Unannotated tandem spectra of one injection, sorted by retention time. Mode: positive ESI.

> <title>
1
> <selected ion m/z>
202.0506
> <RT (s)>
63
# Mass,INTENSITY
99.0663,100
157.0781,71
160.0408,61
183.0743,53

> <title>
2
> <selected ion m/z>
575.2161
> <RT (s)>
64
# Mass,INTENSITY
112.0788,8
261.0894,7
261.1148,27
262.0957,8
283.0345,8
337.1039,47
338.1182,19
365.1353,100
366.0914,8
366.1208,11

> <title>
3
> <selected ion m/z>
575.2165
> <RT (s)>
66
# Mass,INTENSITY
178.9927,9
261.1128,31
262.1107,19
336.9927,6
337.1058,50
338.0545,12
338.0969,17
365.0570,9
365.1410,100
366.1362,9

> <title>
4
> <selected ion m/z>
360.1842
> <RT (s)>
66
# Mass,INTENSITY
105.0387,22
120.0572,11
154.0873,12
163.0304,20
163.0731,100
164.0773,13
175.0279,14
199.0393,11
211.1026,12
233.0714,13

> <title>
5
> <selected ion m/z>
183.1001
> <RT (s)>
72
# Mass,INTENSITY
107.0700,42
125.9337,38
148.9749,23
159.9626,100
177.9714,36

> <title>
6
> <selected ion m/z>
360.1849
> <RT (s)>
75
# Mass,INTENSITY
105.0345,8
106.0348,10
157.0825,6
163.0516,15
163.0743,100
164.0716,30
183.1008,8
196.0053,15
342.2003,12
344.2301,6

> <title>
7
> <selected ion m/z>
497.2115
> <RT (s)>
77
# Mass,INTENSITY
156.0771,8
307.1072,8
324.0511,6
337.0465,8
337.1046,100
338.0795,20
338.1094,21
365.1165,6
386.9795,7
461.2622,6

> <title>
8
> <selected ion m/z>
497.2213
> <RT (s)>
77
# Mass,INTENSITY
261.1109,6
302.1226,6
329.1238,9
337.0372,9
337.1014,100
338.0735,11
338.1084,21
339.1154,5
432.0335,5
445.1682,6

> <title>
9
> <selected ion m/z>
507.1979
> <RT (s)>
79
# Mass,INTENSITY
125.0999,7
149.0616,8
193.1010,10
234.0858,7
245.0814,7
337.1066,100
338.1115,36
339.0914,8
355.1639,9
372.0642,7

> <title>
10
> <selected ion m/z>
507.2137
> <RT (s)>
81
# Mass,INTENSITY
163.0747,7
193.0888,9
247.0825,8
304.9306,8
323.2252,10
337.0637,16
337.1016,100
338.1046,38
355.1569,7
435.1877,7

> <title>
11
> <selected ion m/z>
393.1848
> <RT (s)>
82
# Mass,INTENSITY
169.0913,9
181.0808,9
181.1263,10
183.0977,10
193.0952,10
233.0802,100
233.1558,10
267.1642,9
279.1563,11
285.1071,8

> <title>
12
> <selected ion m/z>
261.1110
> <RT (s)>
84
# Mass,INTENSITY
182.0481,45
215.0200,100
243.0440,73
244.1466,82
245.2319,67
256.9475,97

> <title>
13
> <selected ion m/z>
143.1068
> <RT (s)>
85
# Mass,INTENSITY
97.1033,19
107.0843,10
125.0995,35
131.9787,7
139.9859,6
143.1043,100

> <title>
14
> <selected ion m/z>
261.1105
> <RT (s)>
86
# Mass,INTENSITY
193.0982,3
199.0384,4
202.9934,6
214.1419,9
234.9682,8
237.9443,7
261.1132,100

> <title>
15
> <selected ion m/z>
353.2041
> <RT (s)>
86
# Mass,INTENSITY
153.1308,20
183.0632,18
183.1030,49
193.0981,100
194.0748,16
194.1018,16
195.1189,11
222.0517,29
335.1880,13
343.1814,15

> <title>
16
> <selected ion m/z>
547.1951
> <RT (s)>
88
# Mass,INTENSITY
233.0814,11
237.0959,3
261.1042,4
305.9872,5
337.0298,9
337.1054,100
338.0688,3
338.1085,11
339.1728,3
371.0843,3

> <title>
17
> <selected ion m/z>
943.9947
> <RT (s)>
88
# Mass,INTENSITY
183.0920,7
259.9339,7
335.1778,5
488.9624,6
489.9112,8
647.7997,5
657.9749,5
677.9729,10
741.9575,5
943.9922,100

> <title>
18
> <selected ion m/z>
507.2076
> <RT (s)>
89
# Mass,INTENSITY
225.0659,11
227.0577,11
229.0422,9
316.8580,8
337.0970,100
337.9835,14
338.1042,53
382.1486,14
426.1075,9
465.2525,9

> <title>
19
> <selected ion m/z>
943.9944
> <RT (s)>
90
# Mass,INTENSITY
181.0843,8
316.8515,6
378.0355,7
439.9544,7
515.0762,9
664.3557,6
769.9636,6
820.1613,8
925.5251,6
943.9862,100

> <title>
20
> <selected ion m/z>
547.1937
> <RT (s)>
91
# Mass,INTENSITY
173.0939,4
233.0810,15
244.9198,3
261.0333,3
282.0540,4
336.9980,3
337.0985,100
338.0732,5
338.1070,14
339.1224,4

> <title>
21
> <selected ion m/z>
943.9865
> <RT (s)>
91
# Mass,INTENSITY
350.1125,4
468.3624,2
565.9503,3
733.9344,2
783.1934,2
895.1220,3
943.9996,100

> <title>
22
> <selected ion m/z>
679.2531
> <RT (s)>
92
# Mass,INTENSITY
337.1069,38
338.1166,10
365.1337,100
366.1427,25

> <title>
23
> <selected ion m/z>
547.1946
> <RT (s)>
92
# Mass,INTENSITY
233.0424,5
233.0767,19
234.0851,5
337.1007,100
338.0928,27
339.1139,5
386.0533,3
408.0494,3
427.2758,4
526.5194,4

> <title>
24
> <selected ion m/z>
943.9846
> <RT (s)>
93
# Mass,INTENSITY
368.4478,8
436.9211,6
545.9439,8
564.9402,5
565.9748,12
625.9232,8
769.9645,5
790.0001,5
887.2632,6
943.9981,100

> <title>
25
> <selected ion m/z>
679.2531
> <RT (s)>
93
# Mass,INTENSITY
236.1211,3
337.1028,44
338.0419,3
338.1122,9
365.1323,100
366.1111,4
366.1469,16
367.1318,3
482.8636,4
676.2775,4

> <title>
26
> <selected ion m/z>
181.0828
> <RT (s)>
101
# Mass,INTENSITY
159.9337,26
159.9744,100

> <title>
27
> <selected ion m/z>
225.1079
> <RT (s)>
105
# Mass,INTENSITY
129.1076,17
151.0238,18
179.0668,21
189.0424,20
189.1006,13
191.1139,11
207.0899,25
208.9606,15
225.1076,100

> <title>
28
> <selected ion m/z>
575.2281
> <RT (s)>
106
# Mass,INTENSITY
233.0721,12
261.0678,14
261.0946,12
261.1161,19
337.1011,67
338.1068,22
365.0462,10
365.1377,100
366.1369,19
402.0862,10

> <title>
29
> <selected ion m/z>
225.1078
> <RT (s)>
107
# Mass,INTENSITY
97.0641,12
125.0945,12
127.0431,15
163.1068,10
167.8631,12
206.0395,15
207.0853,12
208.2167,12
220.9071,13
225.1111,100

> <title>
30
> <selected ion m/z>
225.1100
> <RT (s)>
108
# Mass,INTENSITY
128.0947,13
138.0880,16
179.1078,10
181.0343,13
197.0811,11
225.1118,100

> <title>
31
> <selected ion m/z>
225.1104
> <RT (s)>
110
# Mass,INTENSITY
105.0335,10
165.1118,7
183.0269,7
195.9684,4
213.9742,6
220.8930,8
225.1080,100

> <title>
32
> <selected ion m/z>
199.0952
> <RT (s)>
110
# Mass,INTENSITY
105.0006,55
128.0436,53
153.1316,36
169.1395,46
181.0888,42
196.9930,100

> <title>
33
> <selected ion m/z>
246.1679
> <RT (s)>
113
# Mass,INTENSITY
109.0745,51
131.0659,99
185.0863,100
187.0208,68
190.0509,63
222.9924,56
227.1015,87
227.1747,57
228.1179,65
244.1562,71

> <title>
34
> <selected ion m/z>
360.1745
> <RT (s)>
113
# Mass,INTENSITY
93.0584,10
105.0317,13
142.9439,14
151.0710,13
163.0415,25
163.0760,100
184.1067,11
260.1615,10
274.1012,13
319.1944,11

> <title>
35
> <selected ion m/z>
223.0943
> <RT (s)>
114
# Mass,INTENSITY
161.1050,6
187.0806,3
194.0776,5
198.9516,5
207.1212,3
223.0936,100

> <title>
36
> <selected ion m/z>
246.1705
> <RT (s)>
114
# Mass,INTENSITY
85.0243,22
124.0745,86
165.0159,84
189.0526,71
199.1137,64
203.0103,81
210.0976,84
217.0505,83
229.0782,100
230.1447,100

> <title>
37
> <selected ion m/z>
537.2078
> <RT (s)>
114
# Mass,INTENSITY
98.8721,6
149.0488,5
225.1064,9
237.0799,6
325.2080,7
337.1049,100
338.1102,41
365.1390,12
366.1124,6
535.1811,8

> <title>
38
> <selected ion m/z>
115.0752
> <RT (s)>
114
# Mass,INTENSITY
114.0765,17
115.0747,100

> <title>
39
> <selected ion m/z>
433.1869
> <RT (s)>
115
# Mass,INTENSITY
107.0528,19
223.0695,20
223.0935,52
225.0848,19
225.1091,36
225.1273,21
233.0318,27
233.0808,100
255.0245,19
337.1049,20

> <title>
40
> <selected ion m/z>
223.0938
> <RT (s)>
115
# Mass,INTENSITY
98.9840,5
223.0934,100

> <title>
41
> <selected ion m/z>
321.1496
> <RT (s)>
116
# Mass,INTENSITY
138.0863,14
242.1553,17
247.0722,13
287.1584,14
297.9767,11
303.0882,21
303.1384,23
319.0061,11
319.2249,17
321.1470,100

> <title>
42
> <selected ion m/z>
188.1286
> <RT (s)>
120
# Mass,INTENSITY
99.0786,100
115.1092,93
127.0372,30
132.9530,37
142.0612,48
142.1293,53
146.1024,35
171.1579,42
172.1087,36
172.1329,68

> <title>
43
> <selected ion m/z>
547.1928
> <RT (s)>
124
# Mass,INTENSITY
218.0376,7
233.0817,17
251.1062,4
331.0543,5
337.0099,4
337.1035,100
338.0664,5
338.1000,16
339.1063,8
365.1390,4

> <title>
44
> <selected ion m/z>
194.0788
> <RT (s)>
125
# Mass,INTENSITY
118.0333,2
144.9768,5
173.0750,9
194.0758,100

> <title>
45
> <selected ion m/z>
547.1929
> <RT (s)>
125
# Mass,INTENSITY
204.1673,5
231.0063,4
233.0771,19
234.0795,10
337.0289,11
337.0488,10
337.1042,100
338.0654,6
338.1063,31
339.1016,5

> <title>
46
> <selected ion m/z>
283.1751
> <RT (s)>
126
# Mass,INTENSITY
133.0728,22
177.0970,16
177.1077,16
181.1587,18
183.0636,17
241.2093,15
247.2414,23
252.1246,15
265.2537,15
283.1716,100

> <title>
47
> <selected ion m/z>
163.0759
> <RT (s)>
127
# Mass,INTENSITY
105.0314,33
106.9912,4
117.0849,14
131.9948,21
163.0777,100

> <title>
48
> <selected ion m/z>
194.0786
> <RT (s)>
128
# Mass,INTENSITY
161.0661,9
194.0784,100

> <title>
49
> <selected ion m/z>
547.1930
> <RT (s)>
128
# Mass,INTENSITY
204.1476,4
204.1692,3
233.0740,16
234.0802,3
329.0271,3
337.0266,5
337.1039,100
338.1004,12
339.1045,3

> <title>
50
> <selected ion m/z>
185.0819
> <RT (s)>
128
# Mass,INTENSITY
99.0435,42
125.1004,48
140.0252,53
140.0826,35
142.1258,34
153.0504,100
155.0031,67
170.0627,37
171.1044,59
177.9737,34

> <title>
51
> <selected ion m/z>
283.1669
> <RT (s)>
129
# Mass,INTENSITY
93.0723,83
135.1008,59
160.9848,58
177.1618,100
181.1566,81
236.1316,60
247.2187,49
247.2512,81
250.1701,55
265.2515,75

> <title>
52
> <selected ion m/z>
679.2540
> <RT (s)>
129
# Mass,INTENSITY
337.1023,73
338.1039,14
339.1092,3
365.1360,100
366.1420,26
367.1138,4
367.1570,3

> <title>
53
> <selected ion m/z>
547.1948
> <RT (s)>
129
# Mass,INTENSITY
204.1474,4
204.1634,5
233.0757,13
234.0831,7
337.1032,100
338.1126,25

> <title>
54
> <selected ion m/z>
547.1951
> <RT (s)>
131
# Mass,INTENSITY
116.0733,4
133.9800,5
204.1501,5
233.0782,22
234.0724,10
241.1494,4
337.0542,17
337.1029,100
338.1202,16
517.1060,4

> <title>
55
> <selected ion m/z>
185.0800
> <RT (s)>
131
# Mass,INTENSITY
105.0268,6
125.0637,10
142.9590,6
151.0809,7
153.0524,20
154.0142,6
154.0597,7
155.0660,6
167.0382,6
185.0786,100

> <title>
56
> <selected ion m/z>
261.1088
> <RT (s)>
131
# Mass,INTENSITY
118.0451,42
166.1176,30
175.0816,26
180.1409,45
196.1183,47
197.1080,29
198.1437,48
199.0788,38
242.1355,100
259.2411,23

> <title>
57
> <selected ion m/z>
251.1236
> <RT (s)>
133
# Mass,INTENSITY
105.0389,5
105.0649,8
143.0642,5
163.0762,8
189.0223,5
207.1319,4
232.1444,5
233.1246,4
249.1147,5
251.1210,100

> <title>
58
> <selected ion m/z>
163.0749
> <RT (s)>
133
# Mass,INTENSITY
105.0383,15
163.0753,100

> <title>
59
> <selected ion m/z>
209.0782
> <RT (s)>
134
# Mass,INTENSITY
105.0359,15
149.0554,28
153.1141,17
178.0583,13
190.1162,23
192.1091,12
209.0780,100

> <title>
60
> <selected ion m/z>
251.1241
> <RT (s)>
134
# Mass,INTENSITY
187.0314,16
191.0711,13
197.1305,8
217.1090,10
235.0918,4
251.1237,100

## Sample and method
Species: Homo sapiens
Mass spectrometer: maXis
Study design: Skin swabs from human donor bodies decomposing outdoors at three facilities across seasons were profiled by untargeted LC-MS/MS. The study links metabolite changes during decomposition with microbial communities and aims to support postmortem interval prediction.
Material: skin swab
Clinical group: deceased
Treatment: decomposition of donor body outdoors
Method: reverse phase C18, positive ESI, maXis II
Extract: 80% methanol
Dataset: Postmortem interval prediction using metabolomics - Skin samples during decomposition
